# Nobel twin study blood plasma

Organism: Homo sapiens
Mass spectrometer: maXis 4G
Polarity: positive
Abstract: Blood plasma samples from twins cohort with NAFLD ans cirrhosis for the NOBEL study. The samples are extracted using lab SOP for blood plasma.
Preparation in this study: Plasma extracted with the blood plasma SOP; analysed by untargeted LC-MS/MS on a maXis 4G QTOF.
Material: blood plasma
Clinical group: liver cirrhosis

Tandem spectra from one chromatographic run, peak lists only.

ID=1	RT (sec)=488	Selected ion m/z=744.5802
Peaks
88.0636 | 4%
104.1071 | 4%
125.0009 | 14%
140.1194 | 4%
159.0920 | 5%
184.0741 | 100%
376.2607 | 4%
456.6707 | 5%
465.2299 | 5%
482.3705 | 7%
520.2699 | 5%
582.2888 | 5%
601.7872 | 5%
620.1989 | 4%

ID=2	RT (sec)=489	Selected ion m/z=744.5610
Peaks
82.9437 | 5%
84.0809 | 6%
86.0956 | 13%
124.9945 | 5%
143.0128 | 8%
184.0733 | 100%
185.0774 | 8%
336.1529 | 5%
341.1964 | 6%
487.2822 | 7%
550.4008 | 6%
576.5200 | 6%
590.1647 | 5%
606.2415 | 7%

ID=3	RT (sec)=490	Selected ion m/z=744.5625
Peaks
102.0560 | 6%
104.1105 | 5%
124.9999 | 6%
146.9850 | 8%
162.9385 | 8%
184.0721 | 100%
185.0774 | 17%
297.0235 | 6%
504.3532 | 5%
689.3379 | 5%
741.4308 | 7%
742.1626 | 10%
742.6814 | 7%
744.5589 | 49%

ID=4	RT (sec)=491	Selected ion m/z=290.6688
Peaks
97.1033 | 55%
104.1066 | 100%
112.9897 | 41%
126.0537 | 41%
139.0310 | 45%
162.9491 | 54%
171.1186 | 46%
246.9916 | 49%
251.9762 | 54%
256.0061 | 42%
267.8530 | 46%
276.1109 | 77%
282.1574 | 81%
284.0098 | 51%

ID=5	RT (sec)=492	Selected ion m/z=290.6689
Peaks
104.1092 | 53%
112.9906 | 100%
118.9976 | 48%
136.9324 | 65%
139.0306 | 80%
153.9350 | 48%
167.0460 | 58%
174.0309 | 59%
184.0747 | 100%
185.0584 | 52%
225.1092 | 75%
236.9386 | 56%
256.0270 | 54%
258.0440 | 71%

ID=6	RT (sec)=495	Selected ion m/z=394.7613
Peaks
124.9981 | 25%
152.8335 | 22%
184.0720 | 21%
261.2232 | 20%
277.1891 | 26%
291.1766 | 34%
299.6772 | 100%
300.1754 | 20%
301.1671 | 36%
337.2103 | 34%
377.3344 | 22%
385.3102 | 24%
391.7836 | 22%
392.3186 | 27%

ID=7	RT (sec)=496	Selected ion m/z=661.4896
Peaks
104.1081 | 18%
124.9975 | 6%
146.9873 | 6%
158.9311 | 7%
184.0434 | 5%
184.0750 | 100%
185.0766 | 11%
204.9878 | 5%
341.3044 | 9%
487.2876 | 18%
524.3816 | 7%
546.3456 | 19%
547.3363 | 7%
661.4919 | 19%

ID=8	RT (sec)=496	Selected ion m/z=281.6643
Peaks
79.0555 | 44%
81.0710 | 80%
93.0682 | 45%
104.1111 | 69%
137.0707 | 43%
163.1507 | 64%
167.0457 | 85%
172.0831 | 56%
184.0724 | 73%
192.9558 | 100%
202.9116 | 43%
206.0122 | 49%
237.1158 | 57%
240.1567 | 71%

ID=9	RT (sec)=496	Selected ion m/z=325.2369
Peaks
85.0906 | 9%
136.9327 | 7%
184.0721 | 12%
184.9394 | 8%
193.1017 | 7%
251.1808 | 10%
255.0923 | 9%
269.1564 | 7%
291.1810 | 8%
302.0490 | 10%
307.2718 | 8%
313.6926 | 12%
315.1200 | 8%
325.2349 | 100%

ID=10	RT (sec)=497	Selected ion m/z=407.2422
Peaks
97.0975 | 8%
98.0718 | 9%
151.9800 | 10%
184.0759 | 12%
203.9815 | 9%
223.1673 | 9%
299.6757 | 17%
362.0500 | 9%
382.2170 | 10%
384.2633 | 8%
387.3247 | 13%
405.2182 | 8%
405.2680 | 25%
407.2392 | 100%

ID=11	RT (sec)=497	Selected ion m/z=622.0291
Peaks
184.0737 | 14%
232.9203 | 4%
245.9384 | 4%
269.9364 | 3%
288.9364 | 3%
309.9569 | 3%
311.9498 | 3%
319.2310 | 3%
393.9721 | 3%
415.9810 | 4%
475.9879 | 5%
477.9934 | 3%
540.0095 | 7%
622.0305 | 100%

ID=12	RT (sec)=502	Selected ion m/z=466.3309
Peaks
294.3155 | 74%
295.3248 | 20%
312.3268 | 24%
313.2176 | 10%
339.2245 | 12%
392.2749 | 9%
411.3227 | 9%
413.3454 | 7%
425.3006 | 14%
447.3491 | 24%
448.3274 | 7%
455.0065 | 7%
464.2898 | 7%
466.3351 | 100%

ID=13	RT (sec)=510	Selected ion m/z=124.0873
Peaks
123.0937 | 11%
123.9892 | 6%
124.0396 | 16%
124.0869 | 100%

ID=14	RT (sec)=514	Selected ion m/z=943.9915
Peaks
183.1093 | 9%
184.0724 | 20%
206.0616 | 9%
400.2760 | 9%
454.3839 | 14%
478.3134 | 9%
502.5010 | 11%
645.4819 | 14%
695.4299 | 9%
731.0140 | 9%
787.4470 | 10%
875.0194 | 9%
940.5009 | 11%
943.9866 | 100%

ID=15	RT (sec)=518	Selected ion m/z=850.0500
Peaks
184.0760 | 26%
216.9546 | 6%
236.9590 | 5%
245.9382 | 12%
299.9325 | 5%
319.9360 | 4%
381.9234 | 4%
543.9556 | 8%
644.4418 | 4%
675.9816 | 9%
808.0022 | 100%
809.0111 | 18%
810.0183 | 4%
850.0405 | 28%

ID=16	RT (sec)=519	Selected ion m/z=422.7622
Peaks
93.0720 | 19%
104.1088 | 19%
139.0913 | 18%
253.1516 | 19%
321.2088 | 23%
339.2214 | 49%
343.1969 | 28%
361.1971 | 17%
367.1970 | 100%
368.2069 | 26%
385.2066 | 26%
386.2052 | 26%
390.2837 | 19%
413.2705 | 20%

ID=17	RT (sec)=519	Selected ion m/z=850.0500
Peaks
146.9832 | 6%
155.9824 | 6%
184.0744 | 34%
248.9152 | 9%
319.0878 | 7%
319.1896 | 6%
319.9354 | 7%
543.9620 | 5%
555.2386 | 5%
675.9850 | 7%
807.8786 | 8%
807.9990 | 100%
809.0056 | 18%
850.0542 | 12%

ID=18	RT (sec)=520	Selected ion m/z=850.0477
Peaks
155.9812 | 6%
184.0735 | 33%
236.9581 | 9%
248.9160 | 4%
340.9223 | 5%
411.9501 | 4%
543.9473 | 4%
693.9865 | 4%
782.5690 | 4%
807.9996 | 100%
809.0063 | 6%
836.5466 | 4%
847.4958 | 4%
850.0449 | 29%

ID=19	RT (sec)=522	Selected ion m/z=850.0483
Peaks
124.9991 | 12%
184.0747 | 46%
185.0774 | 5%
222.1244 | 4%
245.9338 | 10%
328.9701 | 4%
431.9379 | 6%
675.9824 | 7%
807.9118 | 4%
808.0017 | 100%
809.0031 | 19%
846.5608 | 7%
847.5416 | 6%
850.0540 | 16%

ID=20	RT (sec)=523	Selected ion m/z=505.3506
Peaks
99.0751 | 31%
151.1138 | 30%
202.1428 | 39%
283.1909 | 100%
284.1913 | 52%
297.1813 | 38%
311.9248 | 36%
333.2318 | 33%
368.2166 | 33%
377.2790 | 33%
443.3358 | 31%
487.3242 | 36%
490.2586 | 34%
503.3404 | 34%

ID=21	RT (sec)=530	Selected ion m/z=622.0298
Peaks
223.9379 | 4%
227.9285 | 4%
227.9887 | 4%
243.9375 | 5%
245.9348 | 5%
290.9304 | 4%
331.9534 | 6%
351.9646 | 4%
393.9731 | 4%
477.9931 | 5%
540.0112 | 12%
619.4338 | 5%
620.4465 | 5%
622.0293 | 100%

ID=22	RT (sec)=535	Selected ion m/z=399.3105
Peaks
86.0979 | 9%
163.0158 | 11%
184.0746 | 8%
203.1158 | 8%
255.2130 | 13%
311.2974 | 13%
313.2049 | 7%
321.2094 | 8%
334.2627 | 6%
339.2268 | 14%
342.3941 | 6%
357.2342 | 8%
365.6575 | 8%
399.3110 | 100%

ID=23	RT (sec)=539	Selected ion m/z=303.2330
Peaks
81.0705 | 12%
109.1025 | 17%
121.1010 | 17%
123.1177 | 33%
135.1174 | 33%
149.1318 | 20%
153.0900 | 11%
175.1526 | 10%
202.1707 | 10%
257.2259 | 42%
258.2288 | 17%
285.2232 | 14%
301.2167 | 38%
303.2307 | 100%

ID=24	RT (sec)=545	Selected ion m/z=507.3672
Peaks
105.1172 | 7%
199.1104 | 6%
223.1427 | 6%
263.0528 | 9%
280.1417 | 6%
339.2524 | 28%
431.2337 | 9%
453.2145 | 8%
463.3987 | 6%
487.2977 | 7%
488.3168 | 8%
489.3644 | 7%
505.3505 | 25%
507.3632 | 100%

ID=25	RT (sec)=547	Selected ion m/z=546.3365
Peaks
263.0483 | 55%
264.0524 | 5%
319.1111 | 38%
320.1170 | 5%
321.1121 | 3%
375.1725 | 95%
376.1750 | 19%
377.1797 | 5%
431.2380 | 31%
432.2396 | 10%
487.2980 | 100%
488.2996 | 35%
489.3082 | 5%
509.2819 | 13%

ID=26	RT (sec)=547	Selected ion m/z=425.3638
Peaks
105.1102 | 20%
110.9786 | 18%
121.1036 | 18%
184.0789 | 31%
313.2108 | 27%
339.2112 | 21%
347.1253 | 17%
361.2031 | 23%
367.1950 | 100%
368.2020 | 34%
385.2170 | 25%
389.3434 | 63%
390.3513 | 31%
423.3134 | 19%

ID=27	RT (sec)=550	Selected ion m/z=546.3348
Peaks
263.0478 | 39%
319.1104 | 43%
320.1122 | 12%
375.1745 | 100%
376.1764 | 36%
393.1768 | 7%
431.2349 | 25%
432.2307 | 11%
432.2596 | 8%
487.2977 | 100%
488.3025 | 23%
489.3030 | 11%
509.2825 | 11%
543.3497 | 6%

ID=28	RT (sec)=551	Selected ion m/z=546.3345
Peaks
183.0788 | 5%
263.0477 | 50%
264.0505 | 15%
319.1118 | 46%
320.1197 | 9%
375.1735 | 100%
376.1761 | 21%
431.2365 | 38%
432.2380 | 8%
487.2982 | 90%
488.2998 | 32%
489.3089 | 5%
509.2822 | 19%
543.3640 | 7%

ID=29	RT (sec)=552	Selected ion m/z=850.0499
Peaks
146.9848 | 7%
175.9875 | 15%
179.1466 | 5%
184.0744 | 41%
245.9355 | 5%
246.9173 | 7%
337.9475 | 7%
563.9686 | 5%
675.9845 | 6%
695.9905 | 5%
808.0072 | 100%
809.0049 | 21%
847.5506 | 5%
850.0493 | 22%

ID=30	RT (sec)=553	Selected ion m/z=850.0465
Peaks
184.0750 | 30%
219.0646 | 4%
227.9288 | 8%
243.9460 | 6%
245.9339 | 7%
246.9220 | 4%
522.3148 | 5%
531.2736 | 5%
675.9827 | 9%
807.9184 | 9%
808.0001 | 100%
809.0063 | 17%
810.0143 | 8%
850.0481 | 32%

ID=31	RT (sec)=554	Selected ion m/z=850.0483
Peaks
184.0758 | 39%
210.9163 | 5%
227.9280 | 10%
246.9157 | 5%
319.9346 | 9%
388.2519 | 5%
451.9605 | 6%
541.2888 | 5%
655.9720 | 5%
675.9750 | 8%
761.5841 | 5%
808.0016 | 100%
809.0014 | 17%
850.0552 | 18%

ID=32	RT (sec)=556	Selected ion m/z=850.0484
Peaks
184.0725 | 30%
212.9181 | 4%
227.9277 | 6%
245.9378 | 6%
248.9155 | 4%
292.9147 | 4%
317.9448 | 6%
531.2610 | 4%
579.3640 | 4%
673.4568 | 4%
676.0043 | 5%
808.0019 | 100%
808.9984 | 22%
850.0484 | 41%

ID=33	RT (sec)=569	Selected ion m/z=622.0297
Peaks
125.0008 | 4%
184.0751 | 33%
263.2013 | 3%
274.9326 | 5%
331.9576 | 3%
413.9757 | 3%
415.9719 | 4%
475.9979 | 4%
477.9867 | 7%
540.0079 | 10%
541.0068 | 5%
619.4218 | 3%
620.4557 | 3%
622.0292 | 100%

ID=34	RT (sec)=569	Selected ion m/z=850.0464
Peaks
86.0980 | 7%
124.9978 | 6%
146.9812 | 6%
184.0748 | 51%
212.9153 | 5%
245.9357 | 8%
299.9310 | 6%
357.2262 | 5%
543.9703 | 6%
655.9852 | 6%
807.9973 | 100%
809.0101 | 21%
810.0081 | 10%
850.0497 | 18%

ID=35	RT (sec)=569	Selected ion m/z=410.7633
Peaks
86.0947 | 14%
111.1197 | 6%
123.1135 | 6%
168.0096 | 5%
224.0234 | 6%
313.1720 | 6%
321.2098 | 7%
340.2136 | 6%
343.1936 | 100%
344.1970 | 26%
361.2077 | 49%
362.2032 | 6%
391.3270 | 6%
410.7618 | 26%

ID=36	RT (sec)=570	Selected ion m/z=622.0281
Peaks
140.0660 | 3%
184.0516 | 4%
184.0747 | 14%
227.9292 | 4%
228.9139 | 3%
245.9415 | 4%
287.9467 | 3%
289.9430 | 5%
290.9312 | 7%
331.9577 | 4%
352.9440 | 5%
455.9878 | 5%
540.0043 | 14%
622.0309 | 100%

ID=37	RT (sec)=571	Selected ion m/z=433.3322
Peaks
133.0994 | 13%
169.1040 | 10%
184.0721 | 26%
191.1482 | 10%
191.1828 | 10%
231.1405 | 15%
277.2158 | 13%
344.2923 | 11%
388.3177 | 12%
401.8039 | 10%
415.3166 | 11%
416.3173 | 11%
417.3430 | 12%
433.3289 | 100%

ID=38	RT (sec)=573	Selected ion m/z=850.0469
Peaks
99.1194 | 4%
154.0025 | 4%
161.0331 | 3%
165.9440 | 3%
173.0223 | 4%
175.9892 | 5%
184.0734 | 34%
410.7646 | 4%
675.9863 | 4%
676.9845 | 5%
808.0007 | 100%
809.0029 | 22%
810.0411 | 4%
850.0451 | 33%

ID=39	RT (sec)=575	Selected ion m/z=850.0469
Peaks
184.0744 | 27%
227.9265 | 7%
245.9384 | 10%
299.9265 | 9%
318.9389 | 6%
319.9303 | 6%
526.3280 | 6%
563.9598 | 7%
619.3221 | 5%
675.9912 | 8%
693.9846 | 8%
808.0067 | 100%
809.0026 | 20%
850.0564 | 27%

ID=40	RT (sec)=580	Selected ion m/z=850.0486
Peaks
184.0745 | 29%
232.9255 | 5%
245.9404 | 5%
256.9653 | 7%
297.9342 | 6%
462.0063 | 8%
475.3372 | 5%
543.9578 | 7%
671.4925 | 5%
675.9828 | 7%
807.9989 | 100%
809.0007 | 9%
809.9991 | 6%
850.0500 | 19%

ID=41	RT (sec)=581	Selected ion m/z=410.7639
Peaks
86.0957 | 12%
109.1003 | 9%
124.9999 | 15%
184.0749 | 12%
229.0520 | 8%
267.2365 | 6%
288.0182 | 7%
306.2465 | 6%
337.2062 | 6%
343.1959 | 100%
344.1956 | 12%
361.2057 | 41%
363.3336 | 6%
410.7635 | 29%

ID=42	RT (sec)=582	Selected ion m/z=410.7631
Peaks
86.0982 | 30%
124.9981 | 6%
140.9860 | 7%
163.0146 | 13%
180.9593 | 7%
184.0727 | 12%
227.1089 | 6%
332.2258 | 6%
337.2053 | 10%
343.1972 | 100%
344.2010 | 21%
361.2059 | 46%
362.2077 | 7%
410.7626 | 33%

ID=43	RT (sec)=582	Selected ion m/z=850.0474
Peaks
129.8246 | 4%
146.9831 | 10%
184.0747 | 40%
185.0756 | 5%
185.9490 | 5%
227.9313 | 5%
228.9106 | 5%
245.9437 | 6%
359.9525 | 5%
647.4100 | 4%
782.5741 | 5%
808.0040 | 100%
809.0133 | 11%
850.0473 | 19%

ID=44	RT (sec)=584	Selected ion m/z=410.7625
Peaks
86.0964 | 20%
110.0692 | 9%
163.0199 | 11%
179.0710 | 11%
184.0785 | 10%
241.0728 | 10%
284.1334 | 10%
313.2239 | 16%
339.1949 | 12%
343.1965 | 100%
344.1995 | 32%
361.2107 | 53%
362.2114 | 27%
410.7652 | 33%

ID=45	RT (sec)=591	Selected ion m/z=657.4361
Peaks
163.1118 | 37%
184.0750 | 67%
219.1728 | 27%
259.1704 | 39%
267.1250 | 55%
323.1858 | 100%
324.1889 | 18%
415.1750 | 22%
433.1846 | 23%
471.2358 | 26%
489.2469 | 52%
490.2523 | 14%
527.3037 | 35%
545.3133 | 50%

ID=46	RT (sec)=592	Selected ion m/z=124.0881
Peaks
81.9446 | 3%
82.0525 | 4%
84.0656 | 3%
106.0356 | 3%
116.9253 | 4%
124.0883 | 100%

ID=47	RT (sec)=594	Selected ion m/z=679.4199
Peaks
125.0013 | 6%
135.1262 | 4%
166.0683 | 3%
168.0589 | 4%
184.0745 | 20%
223.0296 | 3%
248.8856 | 3%
267.1277 | 3%
279.2372 | 3%
368.3959 | 3%
547.3167 | 7%
657.9664 | 3%
677.4091 | 4%
679.4212 | 100%

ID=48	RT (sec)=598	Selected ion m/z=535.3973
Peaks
135.1183 | 19%
184.0753 | 22%
283.1889 | 24%
339.2544 | 33%
361.2029 | 17%
391.3585 | 19%
401.3130 | 13%
478.3301 | 26%
503.4103 | 13%
517.3850 | 13%
519.4148 | 14%
521.4139 | 35%
533.3809 | 43%
535.3945 | 100%

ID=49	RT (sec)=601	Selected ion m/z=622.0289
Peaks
184.0722 | 8%
245.9387 | 12%
267.9378 | 4%
269.9403 | 4%
289.9393 | 5%
331.9508 | 4%
413.9770 | 3%
455.9867 | 5%
477.9860 | 8%
539.9963 | 7%
558.0176 | 6%
578.4057 | 4%
580.3491 | 4%
622.0312 | 100%

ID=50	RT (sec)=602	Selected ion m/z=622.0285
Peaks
184.0716 | 9%
186.9568 | 3%
245.9423 | 3%
247.9317 | 4%
254.9255 | 3%
289.9414 | 4%
353.9613 | 3%
393.9714 | 4%
475.9934 | 7%
540.0081 | 13%
619.4166 | 3%
619.4998 | 5%
620.4969 | 4%
622.0284 | 100%

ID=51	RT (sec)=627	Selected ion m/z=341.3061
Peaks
81.0752 | 6%
107.0827 | 6%
123.1117 | 6%
137.1300 | 6%
154.9640 | 7%
163.1358 | 5%
167.0381 | 5%
172.9807 | 5%
184.0748 | 5%
187.0662 | 6%
191.0039 | 10%
199.0023 | 5%
339.2363 | 8%
341.3089 | 100%

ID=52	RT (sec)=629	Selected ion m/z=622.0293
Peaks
108.0873 | 9%
204.1548 | 5%
212.9180 | 4%
215.1687 | 4%
226.9105 | 4%
233.1764 | 4%
247.9349 | 6%
269.9412 | 5%
287.9513 | 5%
291.9388 | 4%
540.0095 | 7%
618.4862 | 16%
619.4821 | 8%
622.0292 | 100%

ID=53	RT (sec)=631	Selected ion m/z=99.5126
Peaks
88.0049 | 100%
92.9493 | 14%
97.0096 | 53%
98.0089 | 36%

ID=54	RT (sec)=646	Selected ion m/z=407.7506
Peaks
86.0973 | 43%
124.9987 | 16%
163.0151 | 17%
181.0291 | 10%
184.0736 | 38%
184.9875 | 11%
189.0040 | 17%
199.0275 | 11%
225.0463 | 13%
334.1655 | 21%
337.1677 | 100%
338.1767 | 18%
339.1606 | 39%
407.7535 | 12%

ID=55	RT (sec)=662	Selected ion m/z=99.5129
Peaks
88.0029 | 77%
88.0663 | 15%
88.1189 | 14%
89.0033 | 12%
97.0098 | 100%

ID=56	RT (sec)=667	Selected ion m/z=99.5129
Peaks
83.9983 | 15%
88.0031 | 40%
89.0022 | 15%
97.0091 | 100%
98.0030 | 23%

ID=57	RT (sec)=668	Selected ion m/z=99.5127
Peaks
76.9341 | 12%
79.9974 | 17%
85.9404 | 18%
88.0053 | 81%
89.0022 | 14%
97.0097 | 100%

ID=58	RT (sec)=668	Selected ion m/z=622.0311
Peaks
110.9878 | 3%
243.9386 | 3%
246.9196 | 5%
285.9498 | 3%
290.9220 | 3%
329.9630 | 3%
331.9589 | 4%
352.9445 | 4%
540.0027 | 8%
558.0244 | 6%
618.4839 | 23%
619.4821 | 14%
620.5040 | 8%
622.0298 | 100%

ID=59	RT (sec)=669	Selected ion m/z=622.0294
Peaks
186.9663 | 4%
212.9166 | 4%
227.9272 | 6%
245.9357 | 7%
248.9187 | 6%
287.9459 | 5%
331.9512 | 6%
477.9868 | 4%
540.0058 | 6%
558.0176 | 7%
618.4775 | 51%
619.4891 | 54%
620.5067 | 3%
622.0311 | 100%

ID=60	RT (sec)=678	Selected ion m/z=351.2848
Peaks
83.0864 | 4%
86.0967 | 6%
97.1003 | 3%
125.0017 | 4%
184.0748 | 100%
185.0771 | 6%
256.2661 | 4%
262.2542 | 55%
263.2574 | 10%
342.2794 | 13%
342.7827 | 4%

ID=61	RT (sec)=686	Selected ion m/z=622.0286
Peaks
227.9268 | 6%
249.9288 | 3%
280.1484 | 3%
337.2342 | 4%
339.2618 | 8%
340.2506 | 9%
393.9771 | 4%
415.9633 | 5%
477.0052 | 4%
540.0039 | 8%
618.4788 | 13%
619.4949 | 91%
620.4968 | 24%
622.0284 | 100%

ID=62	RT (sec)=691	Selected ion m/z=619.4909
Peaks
247.9348 | 3%
287.9520 | 5%
337.2357 | 15%
338.2353 | 4%
339.2502 | 17%
340.2526 | 3%
393.9691 | 4%
413.9763 | 6%
476.0018 | 3%
540.0030 | 5%
616.4210 | 3%
616.4711 | 4%
617.4717 | 51%
619.4880 | 100%

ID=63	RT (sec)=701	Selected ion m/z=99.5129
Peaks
76.9356 | 14%
79.9996 | 19%
84.9953 | 18%
88.0052 | 91%
89.0034 | 29%
91.9922 | 4%
97.0105 | 100%
98.0083 | 19%

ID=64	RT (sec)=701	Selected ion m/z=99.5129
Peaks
88.0041 | 38%
89.0045 | 31%
91.0057 | 23%
97.0103 | 100%

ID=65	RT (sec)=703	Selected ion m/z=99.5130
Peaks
78.9982 | 17%
79.9967 | 14%
83.0838 | 13%
88.0040 | 100%
89.0026 | 16%
97.0107 | 89%
97.0743 | 5%
98.0084 | 54%

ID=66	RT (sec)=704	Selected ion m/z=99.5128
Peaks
88.0040 | 72%
89.0023 | 8%
97.0098 | 100%
98.0063 | 56%

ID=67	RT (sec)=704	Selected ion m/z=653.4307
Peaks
170.9952 | 9%
185.0114 | 9%
189.0088 | 9%
257.0737 | 9%
262.0359 | 8%
371.1723 | 16%
373.1906 | 24%
389.1870 | 28%
391.2003 | 100%
392.2021 | 28%
393.1940 | 61%
395.1994 | 12%
650.4738 | 21%
653.4318 | 57%

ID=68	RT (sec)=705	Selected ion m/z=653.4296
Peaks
173.0103 | 13%
185.0114 | 12%
187.0095 | 10%
189.0085 | 12%
262.0312 | 15%
373.1955 | 20%
374.1836 | 13%
389.1841 | 40%
391.1984 | 100%
392.2035 | 25%
393.1988 | 42%
394.1993 | 12%
650.4413 | 12%
653.4346 | 93%

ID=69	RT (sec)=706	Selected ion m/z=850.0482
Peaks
125.0012 | 13%
184.0743 | 77%
431.9465 | 9%
543.9698 | 11%
675.9918 | 10%
780.5515 | 9%
807.8731 | 9%
808.0023 | 100%
809.0015 | 38%
832.5739 | 8%
846.5760 | 11%
847.5300 | 8%
847.6204 | 12%
850.0435 | 25%

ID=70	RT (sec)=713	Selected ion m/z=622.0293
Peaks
227.9286 | 4%
229.9189 | 4%
245.9406 | 5%
272.9382 | 4%
309.9516 | 6%
339.2560 | 16%
340.2515 | 10%
540.0069 | 15%
619.4094 | 4%
619.4904 | 100%
619.5773 | 4%
620.4424 | 6%
620.4958 | 29%
622.0320 | 100%

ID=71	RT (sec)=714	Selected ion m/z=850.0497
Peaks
124.9989 | 7%
184.0743 | 100%
227.9220 | 8%
245.9373 | 8%
299.9319 | 7%
563.9816 | 6%
564.9648 | 4%
808.0016 | 53%
809.0074 | 9%
832.5871 | 8%
834.6116 | 7%
846.6300 | 10%
847.5995 | 4%
850.0423 | 11%

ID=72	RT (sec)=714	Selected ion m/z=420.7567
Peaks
86.0971 | 56%
124.9986 | 30%
163.0127 | 47%
184.0732 | 75%
185.0785 | 36%
189.0082 | 42%
211.0264 | 30%
213.0170 | 30%
213.0397 | 26%
238.0471 | 25%
267.0908 | 33%
337.1673 | 82%
338.1651 | 35%
363.1832 | 100%

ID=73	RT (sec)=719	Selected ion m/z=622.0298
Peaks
225.9264 | 3%
227.9271 | 5%
247.9301 | 3%
267.9384 | 6%
289.9457 | 12%
339.2514 | 12%
340.2463 | 5%
413.9698 | 4%
416.9625 | 4%
540.0096 | 8%
605.5204 | 5%
619.4908 | 40%
620.4977 | 15%
622.0300 | 100%

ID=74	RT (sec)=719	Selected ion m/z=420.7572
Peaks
86.0952 | 57%
169.0257 | 27%
170.9957 | 29%
176.9869 | 28%
184.0757 | 60%
189.0069 | 42%
199.0284 | 28%
267.0890 | 32%
337.1685 | 100%
339.1637 | 29%
363.1833 | 51%
365.1689 | 33%
419.0897 | 28%
420.7596 | 56%

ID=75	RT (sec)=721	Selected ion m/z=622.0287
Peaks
248.9232 | 3%
263.9509 | 3%
274.9409 | 3%
339.2477 | 14%
371.9668 | 3%
393.9804 | 3%
415.9754 | 3%
455.9927 | 3%
540.0126 | 9%
558.0223 | 4%
618.4630 | 5%
619.4931 | 36%
620.4980 | 21%
622.0280 | 100%

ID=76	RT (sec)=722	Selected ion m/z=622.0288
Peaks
167.9247 | 3%
267.9428 | 2%
289.9438 | 3%
315.2673 | 3%
331.9568 | 3%
339.2487 | 13%
413.9695 | 3%
477.9973 | 3%
540.0128 | 6%
587.5190 | 3%
618.4716 | 4%
619.4933 | 57%
620.4950 | 19%
622.0294 | 100%

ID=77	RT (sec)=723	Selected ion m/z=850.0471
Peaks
124.9996 | 6%
184.0736 | 100%
185.0748 | 7%
268.0098 | 3%
299.9242 | 7%
807.9988 | 55%
809.0153 | 8%
832.5342 | 5%
832.5972 | 14%
833.6066 | 9%
834.6093 | 5%
846.5770 | 5%
846.6424 | 4%
850.0539 | 10%

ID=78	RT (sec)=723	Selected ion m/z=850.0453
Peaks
125.0016 | 5%
184.0739 | 100%
185.0750 | 6%
227.9257 | 5%
299.9282 | 3%
563.9684 | 5%
675.9757 | 8%
808.0002 | 57%
808.9995 | 8%
832.5892 | 13%
833.5985 | 6%
846.6334 | 4%
847.6559 | 3%
850.0386 | 7%

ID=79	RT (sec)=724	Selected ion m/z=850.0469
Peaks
125.0001 | 4%
184.0391 | 4%
184.0735 | 100%
185.0750 | 5%
212.9150 | 4%
283.9963 | 4%
675.9788 | 8%
807.9984 | 50%
808.9964 | 13%
832.5869 | 16%
833.5792 | 5%
846.6309 | 4%
847.6316 | 5%
850.0465 | 8%

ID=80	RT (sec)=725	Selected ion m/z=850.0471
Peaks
86.0985 | 4%
184.0736 | 100%
185.0744 | 11%
227.9256 | 4%
299.9324 | 5%
305.9920 | 4%
807.9248 | 3%
808.0020 | 56%
808.9908 | 9%
832.5868 | 10%
833.6010 | 6%
846.6399 | 3%
847.6343 | 5%
850.0467 | 16%

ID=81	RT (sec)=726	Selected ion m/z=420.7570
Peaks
86.0992 | 56%
108.0465 | 26%
124.9991 | 41%
140.9981 | 26%
163.0155 | 28%
184.0735 | 100%
211.0240 | 50%
229.0385 | 32%
267.0898 | 24%
337.1657 | 50%
363.1846 | 58%
364.1850 | 25%
365.1874 | 30%
420.7552 | 40%

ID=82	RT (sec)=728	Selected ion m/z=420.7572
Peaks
86.0999 | 75%
132.9969 | 50%
149.0222 | 44%
163.0160 | 53%
184.0752 | 85%
185.0106 | 48%
187.0081 | 35%
191.0017 | 58%
337.1739 | 58%
339.1706 | 46%
363.1842 | 100%
365.1799 | 38%
419.2541 | 36%
420.7545 | 44%

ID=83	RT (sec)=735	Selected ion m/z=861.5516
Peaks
149.0612 | 33%
163.1125 | 100%
184.0741 | 52%
219.1766 | 26%
415.1745 | 78%
471.2324 | 66%
527.3026 | 84%
581.2475 | 18%
582.2568 | 22%
637.2884 | 19%
638.3047 | 18%
675.3495 | 29%
693.3702 | 40%
731.4164 | 24%

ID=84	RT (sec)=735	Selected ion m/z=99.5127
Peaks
79.0009 | 26%
83.9991 | 9%
86.9407 | 9%
88.0048 | 77%
89.0021 | 17%
97.0109 | 100%
98.0076 | 30%

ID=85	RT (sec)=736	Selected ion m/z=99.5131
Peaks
88.0039 | 51%
94.0526 | 9%
97.0090 | 100%
97.0503 | 3%
98.0045 | 56%

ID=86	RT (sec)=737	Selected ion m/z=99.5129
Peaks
83.9973 | 16%
84.9933 | 14%
88.0045 | 23%
97.0102 | 100%
98.0070 | 48%

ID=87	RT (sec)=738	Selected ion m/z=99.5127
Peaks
78.9983 | 10%
88.0046 | 11%
88.5062 | 14%
97.0094 | 100%
99.5111 | 36%

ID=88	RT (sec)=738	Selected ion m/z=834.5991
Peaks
86.0968 | 8%
125.0009 | 8%
146.9827 | 30%
184.0747 | 100%
185.0779 | 9%
629.5521 | 6%
649.5165 | 6%
651.5309 | 11%
773.5047 | 4%
775.5186 | 4%
830.5666 | 6%
831.5680 | 9%
832.5871 | 45%
834.5961 | 74%

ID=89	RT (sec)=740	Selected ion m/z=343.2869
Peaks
75.0549 | 4%
82.0643 | 6%
86.0972 | 6%
124.9991 | 21%
162.0620 | 5%
184.0733 | 100%
185.0776 | 5%
231.8698 | 4%
256.2639 | 7%
264.2701 | 82%
265.2747 | 17%
316.1476 | 4%
328.2963 | 4%
341.2715 | 4%

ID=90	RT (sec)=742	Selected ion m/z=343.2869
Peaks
81.0727 | 3%
82.0650 | 4%
85.1017 | 4%
86.0955 | 10%
123.1179 | 3%
125.0008 | 10%
184.0744 | 100%
185.0762 | 6%
264.2703 | 47%
265.2755 | 17%
266.2728 | 4%
341.2520 | 6%
341.3961 | 3%
343.2859 | 9%

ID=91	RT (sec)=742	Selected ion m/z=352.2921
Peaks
82.0662 | 3%
86.0969 | 5%
124.9997 | 12%
184.0744 | 100%
185.0768 | 7%
256.2629 | 5%
264.2689 | 59%
265.2722 | 9%
266.2743 | 2%
343.2875 | 9%
343.7856 | 5%
344.2912 | 3%
